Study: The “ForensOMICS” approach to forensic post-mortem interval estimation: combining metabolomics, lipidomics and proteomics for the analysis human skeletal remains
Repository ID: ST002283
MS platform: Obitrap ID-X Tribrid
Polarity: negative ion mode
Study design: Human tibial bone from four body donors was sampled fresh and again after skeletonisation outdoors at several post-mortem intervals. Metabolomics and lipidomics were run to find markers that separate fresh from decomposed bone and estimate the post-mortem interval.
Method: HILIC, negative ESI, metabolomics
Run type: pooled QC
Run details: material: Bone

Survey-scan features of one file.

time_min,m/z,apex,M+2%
3.56,774.537,5.9e4,-
3.56,1021.598,4.8e4,-
3.56,370.339,4.8e4,-
3.56,829.601,4.4e4,-
3.57,622.508,5.7e4,-
3.58,875.621,5.7e4,-
3.59,623.498,5.1e4,-
3.59,975.709,4.6e4,-
3.60,859.626,7.4e4,-
3.60,597.490,4.5e4,-
3.61,495.219,1.2e5,-
3.61,621.507,1.2e5,-
3.61,444.222,6.5e4,-
3.61,763.461,4.5e4,-
3.62,466.243,6.6e4,-
3.62,855.615,4.4e4,-
3.63,865.424,6.6e4,-
3.63,586.458,4.8e4,-
3.64,596.487,1.6e5,-
3.65,507.440,8.6e4,-
3.65,721.521,5.1e4,-
3.66,707.469,1.4e5,-
3.66,798.440,4.7e4,-
3.67,709.510,1.7e5,-
3.67,913.580,1.3e5,-
3.67,645.468,8.6e4,-
3.67,571.435,5.6e4,-
3.67,713.425,5.1e4,-
3.68,699.480,8.5e4,-
3.68,747.537,6.7e4,-
3.68,809.611,5.8e4,-
3.68,523.362,5.4e4,-
3.69,951.572,1.8e5,52
3.69,793.580,1.6e5,-
3.69,791.565,1.3e5,-
3.69,978.591,1.1e5,-
3.69,667.476,9.9e4,-
3.70,915.594,1.2e5,30
3.71,1011.589,6.6e4,-
3.71,615.446,6.4e4,-
3.72,591.460,5.4e4,-
3.72,638.498,4.4e4,-
3.73,616.458,1.5e5,-
3.73,591.427,1.4e5,-
3.73,879.191,1.3e5,60
3.73,956.189,1.3e5,-
3.73,794.583,9.6e4,-
3.73,820.599,9.4e4,-
3.73,818.584,6.3e4,-
3.73,437.361,4.8e4,-
3.74,974.178,4.7e4,-
3.75,403.304,6.2e4,-
3.76,955.189,1.5e5,-
3.76,957.188,1.1e5,-
3.76,495.440,5.4e4,-
3.76,593.420,5.4e4,-
3.76,586.446,4.9e4,-
3.76,719.422,4.4e4,-
3.77,819.595,2.1e5,-
3.77,821.610,1.4e5,-
3.77,835.623,9.5e4,-
3.77,1187.959,6.4e4,-
3.77,602.444,5.0e4,-
3.78,817.580,1.3e5,-
3.78,641.419,5.1e4,-
3.79,1035.634,1.4e5,-
3.79,708.470,7.9e4,-
3.80,1052.620,1.1e5,-
3.80,577.445,1.0e5,-
3.80,601.424,4.9e4,-
3.81,534.487,1.3e5,-
3.81,553.481,5.5e4,-
3.82,505.330,1.1e5,-
3.82,879.653,5.7e4,-
3.82,459.325,4.8e4,-
3.83,380.294,1.5e5,-
3.83,693.492,8.3e4,-
3.83,847.627,7.6e4,-
3.83,712.485,4.7e4,-
3.83,710.484,4.3e4,-
3.84,723.526,1.4e5,-
3.84,685.465,1.3e5,43
3.84,999.730,7.3e4,-
3.84,713.494,5.8e4,-
3.84,809.471,5.1e4,-
3.85,451.341,1.3e5,-
3.85,535.471,7.6e4,-
3.85,853.637,5.0e4,-
3.85,763.482,4.6e4,-
3.88,1025.746,9.7e4,21
3.88,851.621,6.3e4,-
3.88,841.601,5.3e4,-
3.88,576.341,5.0e4,-
3.88,663.504,4.7e4,-
3.89,777.496,1.7e5,-
3.89,1073.605,1.3e5,59
3.89,748.520,8.3e4,-
3.89,796.531,6.5e4,-
3.89,1083.634,6.2e4,-
3.89,753.546,5.9e4,-
3.90,823.486,1.7e5,22
3.90,398.304,1.0e5,-
3.90,513.346,8.8e4,-
3.90,629.497,6.6e4,-
3.90,643.453,4.9e4,-
3.91,469.258,1.9e5,69
3.91,452.268,1.4e5,-
3.91,547.434,1.2e5,-
3.91,454.265,8.3e4,-
3.91,369.084,5.3e4,-
3.91,823.623,5.0e4,-
3.91,1100.625,4.6e4,-
3.92,442.240,9.5e4,92
3.92,566.245,8.9e4,50
3.92,559.471,6.1e4,-
3.92,691.477,4.5e4,-
3.93,604.459,5.8e4,-
3.94,726.500,2.3e5,-
3.94,1051.619,9.8e4,-
3.94,905.705,7.9e4,-
3.94,803.513,7.0e4,27
3.94,648.486,4.4e4,-
3.95,1025.585,1.5e5,-
3.95,752.515,7.2e4,-
3.95,1027.585,7.1e4,-
3.96,725.496,2.2e5,-
3.96,638.498,4.6e4,-
3.97,1049.650,1.3e5,-
3.97,560.502,1.2e5,-
3.97,1066.640,1.1e5,30
3.97,715.123,1.0e5,-
3.97,716.124,8.4e4,-
3.97,989.607,6.5e4,-
3.97,849.501,5.5e4,-
3.97,712.500,5.3e4,-
3.97,501.347,5.1e4,-
3.97,1054.617,4.7e4,-
3.98,1061.631,1.5e5,25
3.98,1026.588,1.1e5,-
3.98,717.122,6.8e4,-
3.98,867.616,6.2e4,-
3.99,394.273,8.0e4,-
4.01,923.217,4.6e4,-
4.02,384.355,1.9e5,-
4.04,621.507,1.8e5,-
4.04,425.304,6.5e4,-
4.05,767.561,7.0e4,-
4.05,861.642,5.6e4,-
4.05,601.481,4.7e4,-
4.05,1167.695,4.6e4,-
4.07,459.325,2.2e5,-
4.07,573.450,2.0e5,-
4.07,423.310,1.5e5,-
4.07,495.301,4.6e4,-
4.07,697.522,4.4e4,-
4.09,677.518,1.2e5,-
4.09,1097.649,5.7e4,-
4.09,1061.878,5.6e4,-
4.10,1087.621,7.2e4,63
4.10,511.331,6.6e4,-
4.11,1065.636,9.0e4,-
4.11,586.445,8.5e4,-
4.11,561.453,6.6e4,-
4.11,742.546,5.4e4,-
4.11,794.507,5.4e4,-
4.11,382.310,4.4e4,-
4.15,547.434,1.6e5,-
4.15,788.551,1.3e5,-
4.15,437.398,8.2e4,-
4.15,703.533,5.8e4,-
4.16,863.517,2.4e5,21
4.17,1013.659,5.5e4,-
4.18,715.534,7.1e4,-
4.18,1053.634,6.0e4,-
4.19,1021.688,1.6e5,22
4.20,1011.659,1.3e5,-
4.20,1049.631,1.1e5,28
4.20,691.500,5.4e4,-
4.20,1039.615,4.6e4,-
4.20,1025.585,7.1e4,-
4.22,871.180,1.1e5,53
4.22,842.204,5.7e4,63
4.22,918.171,4.8e4,38
4.22,917.171,4.7e4,-
4.23,525.450,5.3e4,-
4.23,582.472,4.7e4,-
4.24,1061.629,6.7e4,-
4.25,387.095,9.0e4,25
4.26,463.414,1.1e5,-
4.26,495.367,6.5e4,-
4.26,641.461,5.8e4,-
4.28,776.552,2.3e5,11
4.28,495.415,5.2e4,-
4.29,751.570,1.3e5,-
4.29,505.330,1.1e5,-
4.29,1003.836,8.5e4,23
4.29,564.342,8.4e4,-
4.29,439.414,8.4e4,-
4.31,717.515,5.8e4,-
4.34,802.567,2.0e5,12
